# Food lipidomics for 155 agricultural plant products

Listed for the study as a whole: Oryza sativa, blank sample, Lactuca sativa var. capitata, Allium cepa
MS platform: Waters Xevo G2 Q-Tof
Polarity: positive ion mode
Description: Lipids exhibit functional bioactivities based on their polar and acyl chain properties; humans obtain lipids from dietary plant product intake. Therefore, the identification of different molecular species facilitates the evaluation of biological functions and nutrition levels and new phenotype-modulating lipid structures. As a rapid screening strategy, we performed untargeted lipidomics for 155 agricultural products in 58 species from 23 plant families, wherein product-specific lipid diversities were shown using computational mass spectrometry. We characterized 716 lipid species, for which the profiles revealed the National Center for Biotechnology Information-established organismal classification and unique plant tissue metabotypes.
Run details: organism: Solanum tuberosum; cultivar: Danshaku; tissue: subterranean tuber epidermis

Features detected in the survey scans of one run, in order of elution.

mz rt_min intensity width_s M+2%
257.228 3.18 4.1e2 7 -
147.067 3.18 3.9e2 8 -
427.359 3.18 3.5e2 4 -
506.400 3.18 3.4e2 7 -
151.124 3.18 2.5e2 9 -
796.546 3.20 7.6e2 8 -
606.466 3.21 8.2e2 5 -
413.365 3.21 4.4e2 7 -
259.188 3.21 2.9e2 7 -
209.078 3.22 5.7e2 1 -
877.484 3.22 3.0e2 2 -
798.550 3.22 5.4e2 2 -
301.214 3.23 2.5e2 5 -
596.469 3.23 5.0e2 1 -
580.449 3.23 4.7e2 3 -
770.518 3.23 2.9e2 2 -
209.083 3.23 4.2e2 3 -
694.519 3.24 1.0e3 5 -
797.535 3.24 4.0e2 2 -
190.960 3.24 7.1e2 3 -
798.586 3.24 4.9e2 2 -
147.932 3.25 8.9e2 11 -
585.408 3.25 5.1e2 4 -
383.370 3.25 7.5e2 3 -
177.055 3.25 7.4e2 10 -
312.327 3.25 6.8e2 3 -
199.174 3.25 2.5e2 4 -
450.347 3.26 6.2e2 3 -
338.344 3.26 5.8e2 2 -
384.369 3.26 3.3e2 2 -
506.390 3.26 3.0e2 2 -
191.074 3.26 2.9e2 2 -
149.932 3.26 7.2e2 11 -
383.364 3.26 5.9e2 3 -
197.000 3.26 2.5e2 3 -
585.430 3.26 5.2e2 3 -
128.108 3.26 2.7e2 10 -
169.133 3.27 6.1e2 4 -
503.377 3.27 4.3e2 1 -
680.505 3.27 7.3e2 4 -
